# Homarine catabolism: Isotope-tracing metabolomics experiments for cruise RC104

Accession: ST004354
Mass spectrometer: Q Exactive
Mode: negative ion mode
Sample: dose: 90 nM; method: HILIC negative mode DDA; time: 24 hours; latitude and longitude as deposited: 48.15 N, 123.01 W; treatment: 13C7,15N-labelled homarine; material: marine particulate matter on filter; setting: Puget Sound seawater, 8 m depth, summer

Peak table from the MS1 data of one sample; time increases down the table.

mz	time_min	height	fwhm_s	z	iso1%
108.0384	13.39	1.4e4	23	-	-
131.0338	13.41	6.6e4	20	-	-
136.8619	13.41	2.0e4	15	-	-
61.1150	13.43	9.7e4	17	-	-
94.9917	13.43	5.8e4	54	-	-
212.8740	13.43	5.7e4	34	-	-
211.2787	13.43	5.5e4	13	-	-
259.1410	13.43	2.5e4	19	-	-
87.0187	13.43	1.6e4	39	-	-
478.0974	13.43	1.6e4	8	-	-
247.9116	13.43	1.3e4	14	-	-
140.0108	13.47	2.5e4	29	-	-
82.0047	13.47	1.9e4	18	-	-
118.0035	13.49	2.0e4	13	-	-
92.9277	13.49	1.4e4	20	-	-
272.9243	13.49	1.3e4	18	-	-
135.0197	13.51	4.4e4	6	-	-
214.9332	13.51	4.3e4	109	-	-
212.0942	13.53	1.1e5	8	-	-
188.9536	13.53	6.0e4	97	-	-
246.9295	13.53	4.2e4	90	-	-
93.0164	13.53	2.2e4	68	-	-
61.0045	13.53	1.5e4	60	-	-
115.0025	13.55	6.3e4	26	1	13
105.9347	13.55	2.6e4	23	-	-
139.9744	13.55	1.7e4	46	-	-
190.9179	13.57	9.7e4	105	-	-
121.0283	13.57	9.3e4	22	-	-
166.0218	13.57	3.7e4	19	-	-
163.0239	13.57	2.6e4	19	-	-
212.1230	13.57	1.9e4	43	-	-
199.1696	13.57	1.5e4	49	-	-
123.0188	13.57	1.4e4	24	-	-
253.9023	13.57	1.4e4	14	-	-
71.0125	13.57	1.3e4	27	-	-
356.8380	13.57	1.3e4	13	-	-
145.0509	13.60	1.1e5	15	-	-
120.0556	13.60	9.7e4	6	-	-
131.0352	13.60	6.4e4	10	-	-
171.0668	13.60	6.0e4	5	-	-
175.0618	13.60	5.0e4	8	-	-
92.0493	13.60	3.9e4	176	-	-
189.0774	13.60	2.8e4	18	-	-
149.0459	13.60	2.5e4	13	-	-
173.0825	13.60	2.4e4	8	-	-
165.0772	13.60	1.8e4	28	-	-
61.0256	13.60	1.7e4	43	-	-
216.0885	13.60	1.7e4	17	-	-
107.9329	13.60	1.6e4	32	-	-
232.8956	13.62	4.5e4	65	-	-
182.9305	13.62	1.9e4	46	-	-
278.8812	13.62	1.9e4	76	-	-
181.0135	13.62	1.8e4	18	-	-
141.9653	13.62	1.7e4	80	-	-
181.9581	13.62	1.6e4	70	-	-
184.0066	13.62	1.4e4	20	-	-
94.9918	13.64	6.9e4	15	-	-
119.0602	13.64	1.8e4	19	-	-
261.8911	13.64	1.7e4	30	-	-
286.8884	13.64	1.5e4	19	-	-
211.0666	13.64	1.4e4	14	-	-
211.2794	13.66	5.2e4	29	-	-
96.9105	13.66	1.9e4	21	-	-
96.9761	13.68	4.6e4	68	-	-
212.0170	13.68	4.5e4	58	-	-
412.8488	13.68	1.9e4	40	-	-
304.8606	13.68	1.3e4	55	-	-
382.8169	13.70	2.0e4	72	-	-
160.9484	13.70	1.7e4	73	-	-
61.0138	13.70	1.4e4	32	-	-
178.8143	13.70	1.3e4	23	-	-
255.9007	13.72	3.2e4	32	-	-
76.9901	13.72	2.9e4	118	-	-
179.0551	13.74	2.2e4	9	-	-
355.8475	13.74	1.7e4	58	-	-
290.8660	13.74	1.7e4	63	-	-
130.9627	13.74	1.3e4	24	-	-
61.0008	13.77	1.1e5	13	-	-
212.1325	13.77	3.6e4	16	-	-
140.9645	13.79	9.2e4	114	-	-
328.8792	13.79	4.5e4	88	-	-
136.0232	13.79	3.9e4	23	-	-
221.1540	13.79	2.0e4	64	-	-
293.8651	13.79	1.3e4	47	-	-
252.8921	13.81	4.7e4	55	-	-
380.8526	13.81	1.9e4	42	-	-
267.8999	13.81	1.9e4	44	-	-
272.8643	13.81	1.3e4	46	-	-
127.8962	13.81	1.2e4	13	-	-
136.8620	13.83	2.1e4	16	-	-
286.8883	13.83	1.7e4	10	-	-
100.0027	13.83	1.3e4	40	-	-
148.1121	13.85	4.5e4	209	-	-
146.0965	13.85	2.3e4	37	-	-
338.8597	13.85	2.2e4	28	-	-
238.9072	13.85	2.0e4	41	-	-
338.8359	13.85	1.6e4	81	-	-
122.9664	13.88	1.0e5	111	-	-
166.9565	13.88	5.6e4	90	-	-
222.9294	13.88	3.6e4	99	-	-
227.9155	13.88	1.7e4	16	-	-
164.9385	13.90	8.8e4	109	-	-
322.8621	13.90	5.7e4	95	-	-
388.8340	13.90	4.1e4	79	-	-
212.0189	13.90	2.9e4	14	-	-
264.8996	13.90	2.5e4	10	-	-
212.0256	13.90	1.7e4	105	-	-
172.9162	13.92	4.2e4	84	-	-
302.8657	13.92	3.0e4	35	-	-
61.0168	13.92	2.9e4	19	-	-
282.8696	13.92	2.6e4	30	-	-
150.0298	13.92	1.3e4	13	-	-
262.9073	13.94	9.4e4	105	-	-
132.8667	13.94	5.5e4	40	-	-
131.0351	13.94	4.1e4	9	-	-
235.9041	13.94	3.0e4	18	-	-
297.8855	13.94	2.6e4	45	-	-
394.8507	13.94	2.2e4	76	-	-
450.8155	13.94	1.8e4	8	-	-
98.0347	13.94	1.3e4	8	-	-
65.0132	13.96	4.9e4	12	-	-
150.9584	13.96	2.0e4	51	-	-
330.8714	13.96	1.7e4	13	-	-
260.8793	13.96	1.4e4	26	-	-
198.0781	13.96	1.2e4	9	-	-
288.8866	13.98	3.6e4	41	-	-
171.1382	13.98	1.7e4	77	-	-
182.9548	13.98	1.7e4	27	-	-
139.0503	13.98	1.3e4	18	-	-
280.9053	14.01	6.2e4	97	-	-
109.0759	14.01	2.0e4	67	-	-
199.1696	14.01	1.3e4	23	-	-
249.8836	14.03	2.1e4	39	-	-
253.9022	14.03	2.0e4	20	-	-
135.9553	14.03	1.6e4	61	-	-
142.9621	14.03	1.6e4	17	-	-
133.9435	14.03	1.5e4	9	-	-
172.9760	14.05	2.1e4	62	-	-
206.9519	14.05	1.9e4	14	-	-
92.9661	14.05	1.6e4	41	-	-
180.9573	14.07	7.7e4	111	-	-
294.8769	14.07	3.4e4	64	-	-
428.8261	14.07	2.4e4	59	-	-
396.8300	14.07	1.9e4	63	-	-
324.8543	14.07	1.3e4	28	-	-
131.0352	14.09	6.7e4	9	-	-
362.8548	14.09	2.4e4	59	-	-
120.0191	14.09	2.1e4	16	-	-
164.0456	14.09	1.9e4	14	-	-
161.0459	14.09	1.9e4	21	-	-
61.0365	14.09	1.8e4	16	-	-
190.0726	14.09	1.8e4	30	-	-
123.0188	14.09	1.6e4	16	-	-
110.0235	14.09	1.6e4	23	-	-
184.0621	14.09	1.5e4	27	-	-
151.0503	14.09	1.4e4	18	-	-
254.9259	14.09	1.2e4	31	-	-
335.8515	14.11	2.1e4	61	-	-
224.9069	14.11	1.8e4	9	-	-
61.1150	14.14	8.4e4	18	-	-
228.9315	14.14	5.1e4	95	-	-
244.9030	14.14	3.5e4	47	-	-
327.8629	14.14	1.9e4	23	-	-
247.9117	14.16	2.5e4	43	-	-
211.9170	14.16	2.1e4	57	-	-
274.8808	14.16	2.0e4	71	-	-
149.0081	14.18	5.4e4	17	-	-
296.8829	14.20	3.7e4	86	-	-
94.9917	14.22	8.6e4	35	-	-
211.2792	14.22	4.7e4	16	-	-
116.9386	14.24	2.8e4	21	-	-
277.8893	14.24	2.0e4	57	-	-
410.8249	14.24	1.6e4	23	-	-
272.9241	14.24	1.6e4	11	-	-
145.0508	14.27	9.9e4	5	-	-
196.9351	14.27	3.3e4	46	-	-
285.8780	14.27	3.2e4	49	-	-
346.8771	14.27	2.9e4	80	-	-
204.9126	14.27	2.5e4	113	-	-
138.0297	14.27	2.2e4	4	-	-
135.0553	14.27	2.1e4	28	-	-
165.0184	14.27	1.9e4	15	-	-
118.0078	14.27	1.6e4	16	-	-
212.0265	14.27	1.6e4	14	-	-
115.0500	14.27	1.5e4	61	-	-
259.0222	14.28	6.5e4	23	-	-
238.8884	14.28	5.0e4	94	-	-
146.0237	14.28	2.7e4	25	-	-
116.9583	14.28	2.6e4	59	-	-
211.0665	14.28	1.8e4	25	-	-
341.8681	14.28	1.3e4	13	-	-
145.0509	14.31	1.0e5	8	-	-
188.9387	14.31	6.1e4	95	-	-
144.9744	14.31	4.5e4	103	-	-
172.9162	14.31	4.1e4	19	-	-
198.0780	14.31	1.9e4	16	-	-
294.9035	14.31	1.7e4	58	-	-
160.0619	14.31	1.4e4	14	-	-
201.9277	14.33	1.8e4	106	-	-
312.9016	14.33	1.7e4	44	-	-
